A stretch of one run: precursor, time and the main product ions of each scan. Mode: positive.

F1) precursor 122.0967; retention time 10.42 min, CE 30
- intense: 122.0967
- faint: 79.0544

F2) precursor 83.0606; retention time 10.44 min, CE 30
- intense: 83.0605
- faint: 56.0497

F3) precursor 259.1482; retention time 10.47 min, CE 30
- intense: 52.4222; 67.4703; 75.0906; 88.0972; 89.2576; 92.7000; 101.7090; 110.7940; 152.0811; 154.6321; 156.7897

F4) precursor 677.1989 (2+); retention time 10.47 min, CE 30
- intense: 127.0392; 191.0393; 263.0607; 272.0661; 344.0879; 353.0923; 434.1181; 515.1453; 596.1721; 677.1978
- moderate: 145.0497; 200.0447; 272.5671; 291.0395; 309.0491; 353.5943; 381.0716; 425.1138; 434.6210; 453.0915; 515.6453; 596.6771

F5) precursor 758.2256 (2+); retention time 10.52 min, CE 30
- intense: 127.0393; 263.0607; 272.0657; 344.0872; 353.0926; 434.1196; 515.1478; 596.1722; 677.1981; 758.2241
- moderate: 145.0502; 191.0394; 200.0446; 291.0397; 353.5956; 363.0629; 381.0711; 425.1129; 453.0904; 506.1372; 596.6729; 677.7032

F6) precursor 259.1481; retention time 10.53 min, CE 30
- intense: 103.9241; 122.3939; 159.0811; 165.4671; 193.5114

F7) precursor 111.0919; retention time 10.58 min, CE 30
- intense: 111.0919
- moderate: 70.0653

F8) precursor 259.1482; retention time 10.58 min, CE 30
- intense: 51.4741; 62.5024; 63.4845; 80.4720; 87.4576; 238.9093

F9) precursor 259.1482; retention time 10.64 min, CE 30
- intense: 70.9563; 112.9499; 133.9607; 247.1483

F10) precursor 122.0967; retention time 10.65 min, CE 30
- intense: 122.0967
- faint: 79.0544

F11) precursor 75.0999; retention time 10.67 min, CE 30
- intense: 75.0999

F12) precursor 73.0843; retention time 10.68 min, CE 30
- intense: 73.0843
- faint: 52.9331

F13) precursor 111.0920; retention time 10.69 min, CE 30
- intense: 111.0919
- moderate: 70.0653

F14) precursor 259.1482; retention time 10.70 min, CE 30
- intense: 52.0821; 60.1835; 65.1103; 69.2447; 76.5579; 94.0365; 113.2020; 185.4548; 213.5241; 253.8805

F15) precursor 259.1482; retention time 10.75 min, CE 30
- intense: 55.9049; 185.8187; 187.1920; 202.8874; 206.1450; 206.2116; 236.7782; 255.7889

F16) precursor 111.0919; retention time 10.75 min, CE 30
- intense: 111.0919
- moderate: 70.0653

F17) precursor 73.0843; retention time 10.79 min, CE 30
- intense: 73.0843
- faint: 56.5910

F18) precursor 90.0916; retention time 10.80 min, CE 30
- intense: 72.0811

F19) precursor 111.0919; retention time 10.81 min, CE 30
- intense: 111.0919
- moderate: 70.0653

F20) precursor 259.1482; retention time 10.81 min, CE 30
- intense: 80.2156; 81.7803; 90.5666; 100.3713; 111.2754; 112.0753; 205.6865; 219.4077; 253.8832; 256.8018

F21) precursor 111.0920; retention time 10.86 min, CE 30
- intense: 111.0920
- moderate: 70.0654

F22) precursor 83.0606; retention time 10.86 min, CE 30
- intense: 83.0606
- faint: 56.0499

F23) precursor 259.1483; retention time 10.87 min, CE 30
- intense: 59.9303; 60.2789; 80.7210; 109.7556; 141.1736; 253.8821

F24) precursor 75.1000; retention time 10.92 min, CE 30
- intense: 75.1000

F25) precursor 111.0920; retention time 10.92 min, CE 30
- intense: 111.0920
- moderate: 70.0654

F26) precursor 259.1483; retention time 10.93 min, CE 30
- intense: 105.9109; 138.1128; 215.9009; 253.8809

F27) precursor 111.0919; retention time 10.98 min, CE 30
- intense: 111.0920
- moderate: 70.0653

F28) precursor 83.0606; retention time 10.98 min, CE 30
- intense: 83.0606
- faint: 56.0498

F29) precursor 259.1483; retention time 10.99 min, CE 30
- intense: 170.9526; 197.8913; 215.9031; 253.8820

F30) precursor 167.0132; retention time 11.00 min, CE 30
- intense: 84.9599
- moderate: 102.9708; 125.1077; 143.9971
- faint: 119.6831; 120.9811; 121.1635; 122.6150; 124.1124; 125.1205; 127.3046; 149.7812

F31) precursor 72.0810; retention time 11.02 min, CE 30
- intense: 72.0810
- faint: 55.0546

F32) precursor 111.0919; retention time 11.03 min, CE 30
- intense: 111.0920
- moderate: 70.0653

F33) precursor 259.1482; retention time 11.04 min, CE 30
- intense: 143.2967; 197.8921; 253.8817
- moderate: 54.5476; 63.3812; 66.6832; 73.8019; 81.5399; 87.5746; 130.1960; 190.6067

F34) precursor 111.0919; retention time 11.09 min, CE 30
- intense: 111.0920
- moderate: 70.0654

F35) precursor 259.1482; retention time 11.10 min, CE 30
- intense: 105.0981; 215.9029; 230.8206; 253.8799

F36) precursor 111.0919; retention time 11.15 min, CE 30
- intense: 111.0920
- moderate: 70.0653

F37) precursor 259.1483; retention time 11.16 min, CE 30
- intense: 50.5848; 83.4080; 203.3171; 215.9025; 217.3434; 233.6316; 253.8814

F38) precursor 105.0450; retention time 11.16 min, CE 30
- intense: 51.1265; 67.9508; 75.3447; 91.2003

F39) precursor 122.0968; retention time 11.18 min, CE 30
- intense: 122.0967
- faint: 79.0545

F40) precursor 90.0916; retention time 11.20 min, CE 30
- intense: 79.7574; 90.0912

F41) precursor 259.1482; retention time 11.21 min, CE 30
- intense: 201.0690; 210.8089; 213.9354; 215.9006; 230.9200; 241.8803; 253.8811

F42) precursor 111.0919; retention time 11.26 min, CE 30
- intense: 111.0920
- moderate: 70.0654

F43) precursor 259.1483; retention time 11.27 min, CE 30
- intense: 53.9850; 197.8910; 201.0594; 215.9031; 248.9283; 253.8811

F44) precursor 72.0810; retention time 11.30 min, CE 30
- intense: 72.0810
- faint: 55.0547

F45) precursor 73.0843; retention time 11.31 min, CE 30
- intense: 73.0843
- faint: 62.8360

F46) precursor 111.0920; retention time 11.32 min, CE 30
- intense: 111.0919
- moderate: 70.0653

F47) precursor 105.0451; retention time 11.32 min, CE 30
- intense: 64.9731; 70.9754; 74.5731

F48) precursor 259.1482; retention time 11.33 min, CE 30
- intense: 201.1841; 213.8850; 215.9022; 253.8804

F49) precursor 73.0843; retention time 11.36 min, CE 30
- intense: 73.0843
- faint: 54.1912

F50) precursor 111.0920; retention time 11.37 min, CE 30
- intense: 111.0919
- moderate: 70.0654

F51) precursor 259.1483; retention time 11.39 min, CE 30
- intense: 197.8935; 201.1826; 215.9016; 253.8824

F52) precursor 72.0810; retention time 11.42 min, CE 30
- intense: 72.0810
- faint: 55.0547

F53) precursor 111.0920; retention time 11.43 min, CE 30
- intense: 111.0920
- moderate: 70.0654

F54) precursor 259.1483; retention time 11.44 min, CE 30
- intense: 215.9010; 253.8812
- moderate: 68.8939; 99.1072; 99.1151; 190.8074; 193.0028; 244.9986

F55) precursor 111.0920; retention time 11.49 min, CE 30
- intense: 111.0920
- moderate: 70.0654

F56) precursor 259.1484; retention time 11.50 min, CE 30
- intense: 253.8806
- moderate: 58.1590; 86.4501; 102.1042; 180.8881; 216.6215

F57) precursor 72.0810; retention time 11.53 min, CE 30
- intense: 72.0810
- faint: 55.0547

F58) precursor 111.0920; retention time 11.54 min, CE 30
- intense: 111.0920
- moderate: 70.0654

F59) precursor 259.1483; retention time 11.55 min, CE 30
- intense: 71.5045; 215.9016; 253.8815
- moderate: 84.6092; 117.7237; 119.8197; 219.0970

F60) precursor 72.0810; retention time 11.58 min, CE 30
- intense: 72.0810
- faint: 55.0547

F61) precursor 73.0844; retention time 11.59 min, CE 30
- intense: 73.0843

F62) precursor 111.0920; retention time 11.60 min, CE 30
- intense: 111.0920
- moderate: 70.0654

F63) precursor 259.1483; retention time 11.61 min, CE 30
- intense: 197.8922; 215.9029; 253.8811
- moderate: 139.9711

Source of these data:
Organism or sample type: Homo sapiens
Mass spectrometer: Thermo Q Exactive Plus Orbitrap
Time: time point 13
Method: HILIC, positive mode
Material: jejunum lumen supernatant
Sample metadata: factor: Time point 13
Project: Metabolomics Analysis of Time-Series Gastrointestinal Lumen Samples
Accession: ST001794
